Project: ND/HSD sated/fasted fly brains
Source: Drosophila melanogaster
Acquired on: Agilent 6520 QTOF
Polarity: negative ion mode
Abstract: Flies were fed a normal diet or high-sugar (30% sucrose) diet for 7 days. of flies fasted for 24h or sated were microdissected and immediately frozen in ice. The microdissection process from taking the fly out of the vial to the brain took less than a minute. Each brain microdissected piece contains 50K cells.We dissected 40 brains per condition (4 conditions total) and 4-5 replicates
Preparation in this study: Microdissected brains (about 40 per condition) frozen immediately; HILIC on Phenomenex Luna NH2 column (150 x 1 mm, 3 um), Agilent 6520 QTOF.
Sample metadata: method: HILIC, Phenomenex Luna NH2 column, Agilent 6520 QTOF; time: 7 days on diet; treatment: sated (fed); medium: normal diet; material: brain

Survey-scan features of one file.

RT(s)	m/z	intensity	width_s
1758	143.108	1.3e3	16
1759	233.924	2.2e3	125
1759	259.920	1.1e3	34
1759	152.932	6.7e2	26
1760	330.916	9.6e2	17
1760	691.974	8.9e2	92
1761	150.937	8.9e2	50
1762	114.926	9.2e2	32
1762	174.058	7.6e2	21
1762	595.784	6.9e2	22
1764	265.151	9.7e2	16
1764	247.049	9.0e2	12
1765	253.021	1.0e3	46
1765	233.043	8.7e2	11
1766	311.906	1.1e3	118
1766	413.858	1.0e3	9
1766	196.904	9.7e2	66
1766	984.005	8.9e2	8
1767	579.816	1.6e3	133
1767	416.873	1.1e3	87
1767	260.918	8.6e2	11
1768	199.169	6.7e2	13
1769	380.905	1.1e3	25
1769	209.935	7.4e2	11
1770	270.883	1.5e3	10
1770	283.265	9.7e2	15
1770	353.857	8.2e2	56
1770	212.915	7.4e2	17
1770	209.068	6.7e2	46
1771	501.837	9.2e2	58
1771	253.017	8.3e2	13
1772	134.972	6.9e2	24
1773	435.085	1.8e3	27
1775	413.822	1.2e3	9
1776	265.147	1.1e3	46
1776	596.805	7.6e2	39
1777	413.871	1.0e3	6
1778	399.865	9.8e2	8
1778	176.931	8.2e2	10
1779	374.854	8.7e2	74
